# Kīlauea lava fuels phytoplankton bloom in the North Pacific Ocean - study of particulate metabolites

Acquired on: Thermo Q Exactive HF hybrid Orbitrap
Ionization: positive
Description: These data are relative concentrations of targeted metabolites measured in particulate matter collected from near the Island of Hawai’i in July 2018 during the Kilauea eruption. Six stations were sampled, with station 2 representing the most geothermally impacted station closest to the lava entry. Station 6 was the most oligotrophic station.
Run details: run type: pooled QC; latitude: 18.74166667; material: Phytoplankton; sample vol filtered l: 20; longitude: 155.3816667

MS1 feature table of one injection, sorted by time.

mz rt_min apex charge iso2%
157.086 0.57 5.4e4 - -
108.045 0.58 4.2e5 1 -
171.035 0.58 2.8e5 - -
323.091 0.59 8.1e5 - -
316.277 0.59 8.1e5 - -
188.062 0.59 7.9e5 - -
208.483 0.59 7.3e5 - -
188.987 0.59 5.9e5 - -
97.045 0.59 5.7e5 - -
330.941 0.60 7.6e5 - -
151.023 0.60 7.1e5 - -
196.039 0.60 6.3e5 - -
304.468 0.60 7.2e5 - -
265.967 0.60 7.1e5 - -
324.266 0.60 6.7e5 - -
413.898 0.60 6.6e5 - -
397.234 0.60 5.9e5 - -
173.497 0.61 7.6e5 - -
372.583 0.61 7.4e5 3 -
302.439 0.61 7.2e5 - -
129.979 0.61 7.2e5 - -
178.015 0.61 7.2e5 - -
260.988 0.61 7.2e5 - -
333.603 0.61 6.8e5 - -
103.551 0.61 6.8e5 - -
327.945 0.61 6.8e5 - -
92.523 0.61 5.8e5 - -
135.467 0.61 8.2e5 - -
140.534 0.61 7.8e5 - -
292.461 0.61 7.8e5 - -
491.363 0.61 7.8e5 2 -
297.285 0.61 7.7e5 - -
378.242 0.61 7.7e5 - -
276.440 0.61 7.6e5 - -
381.904 0.61 7.6e5 - -
382.903 0.61 7.3e5 - -
217.470 0.61 7.1e5 - -
487.843 0.61 7.0e5 - -
181.072 0.61 6.9e5 - -
457.867 0.61 6.7e5 3 -
229.946 0.61 6.5e5 - -
128.495 0.61 5.9e5 - -
453.381 0.62 8.4e5 - -
298.933 0.62 7.8e5 - -
242.471 0.62 7.3e5 - -
164.519 0.62 6.8e5 - -
432.868 0.62 6.8e5 - -
327.976 0.62 6.8e5 - -
483.875 0.62 6.3e5 - -
284.004 0.62 6.0e5 - -
298.950 0.62 8.0e5 - -
371.426 0.62 6.8e5 - -
433.933 0.62 6.4e5 - -
173.990 0.62 6.3e5 - -
262.997 0.62 5.9e5 - -
299.931 0.63 7.9e5 - -
510.860 0.63 6.4e5 - -
438.912 0.63 7.9e5 - -
360.441 0.63 7.6e5 - -
222.920 0.63 6.5e5 - -
230.958 0.63 5.7e5 - -
340.775 0.65 8.2e5 - -
175.913 0.65 7.4e5 - -
214.943 0.65 7.2e5 - -
332.743 0.65 6.1e5 - -
337.823 0.65 5.7e5 - -
202.959 0.65 5.5e5 - -
216.940 0.65 4.9e5 - -
161.933 0.65 4.4e5 - -
179.943 0.65 4.1e5 - -
185.978 0.65 2.9e5 - -
231.875 0.65 8.2e5 - -
250.840 0.65 7.7e5 - -
520.600 0.65 4.0e5 - -
522.598 0.65 3.3e5 - -
364.724 0.66 5.5e5 - -
298.776 0.66 3.7e5 - -
291.830 0.66 6.9e5 - -
238.820 0.66 6.0e5 - -
279.847 0.66 3.8e5 - -
544.590 0.67 8.3e5 - -
368.718 0.67 8.0e5 - -
600.552 0.67 7.6e5 - -
486.632 0.67 7.3e5 - -
660.507 0.67 7.0e5 - -
760.448 0.67 6.4e5 - -
532.608 0.67 6.1e5 - -
393.715 0.67 5.7e5 - -
720.463 0.67 5.4e5 - -
399.707 0.67 5.1e5 - -
758.451 0.67 5.1e5 - -
389.721 0.67 4.7e5 - -
878.362 0.67 4.2e5 - -
656.512 0.67 4.1e5 - -
620.546 0.67 8.1e5 - -
320.770 0.67 8.1e5 - -
828.435 0.67 7.6e5 - -
670.519 0.67 7.5e5 - -
626.538 0.67 7.2e5 - -
740.456 0.67 7.2e5 - -
502.633 0.67 7.1e5 - -
554.602 0.67 7.1e5 - -
716.468 0.67 6.8e5 - -
826.438 0.67 6.7e5 - -
334.747 0.67 6.7e5 - -
658.510 0.67 6.6e5 - -
654.530 0.67 6.6e5 - -
510.621 0.67 6.1e5 - -
738.459 0.67 5.9e5 - -
318.792 0.67 5.9e5 - -
496.643 0.67 5.8e5 - -
802.410 0.67 5.6e5 - -
842.396 0.67 5.6e5 - -
598.555 0.67 5.6e5 - -
648.525 0.67 5.6e5 - -
308.759 0.67 5.5e5 - -
684.496 0.67 5.5e5 - -
728.477 0.67 5.4e5 - -
788.433 0.67 5.4e5 - -
818.407 0.67 5.0e5 - -
289.833 0.67 4.9e5 - -
590.566 0.67 4.9e5 - -
762.445 0.67 4.8e5 - -
662.504 0.67 4.5e5 - -
765.510 0.67 4.3e5 - -
763.513 0.67 4.2e5 - -
398.708 0.67 4.2e5 - -
480.640 0.67 4.0e5 - -
650.521 0.67 3.9e5 - -
233.830 0.67 3.9e5 - -
250.800 0.67 3.8e5 - -
824.441 0.67 3.7e5 - -
590.610 0.67 3.3e5 - -
650.565 0.68 8.1e5 - -
712.518 0.68 7.9e5 - -
680.503 0.68 7.6e5 - -
474.692 0.68 7.1e5 - -
800.413 0.68 7.0e5 - -
830.432 0.68 6.9e5 - -
714.515 0.68 6.8e5 - -
568.580 0.68 6.7e5 - -
98.920 0.68 6.2e5 - -
598.598 0.68 6.1e5 - -
678.505 0.68 5.5e5 - -
610.579 0.68 5.4e5 - -
202.856 0.68 5.3e5 - -
532.651 0.68 5.2e5 - -
494.662 0.68 5.2e5 - -
452.662 0.68 5.0e5 - -
838.405 0.68 4.9e5 - -
770.477 0.68 4.7e5 - -
276.789 0.68 4.6e5 - -
656.557 0.68 4.6e5 - -
154.880 0.68 4.2e5 - -
554.617 0.68 4.2e5 - -
482.681 0.68 4.0e5 - -
768.480 0.68 3.9e5 - -
320.789 0.68 3.5e5 - -
742.453 0.68 3.4e5 - -
612.576 0.68 3.0e5 - -
364.766 0.68 8.4e5 - -
620.592 0.68 8.3e5 - -
730.518 0.68 8.1e5 - -
504.675 0.68 8.0e5 - -
736.510 0.68 7.7e5 - -
678.551 0.68 7.6e5 - -
794.467 0.68 7.5e5 - -
514.658 0.68 7.4e5 - -
574.614 0.68 7.2e5 - -
612.604 0.68 7.1e5 - -
632.573 0.68 6.3e5 - -
572.615 0.68 6.2e5 - -
788.476 0.68 5.9e5 - -
664.588 0.68 5.4e5 - -
552.621 0.68 5.0e5 - -
576.611 0.68 4.8e5 - -
306.808 0.68 4.8e5 - -
460.694 0.68 4.6e5 - -
202.874 0.68 4.6e5 - -
241.999 0.68 4.6e5 - -
540.640 0.68 4.4e5 - -
436.706 0.68 4.0e5 - -
838.464 0.68 3.6e5 - -
744.541 0.69 8.4e5 - -
686.583 0.69 8.0e5 - -
604.633 0.69 8.0e5 - -
800.503 0.69 7.5e5 - -
326.823 0.69 7.1e5 - -
802.499 0.69 7.1e5 - -
740.547 0.69 6.5e5 - -
602.636 0.69 6.3e5 - -
342.779 0.69 6.3e5 - -
662.591 0.69 6.3e5 - -
446.716 0.69 6.2e5 - -
484.721 0.69 6.2e5 - -
720.550 0.69 5.4e5 - -
454.702 0.69 5.1e5 - -
798.505 0.69 4.8e5 - -
518.653 0.69 4.8e5 - -
444.737 0.69 4.2e5 - -
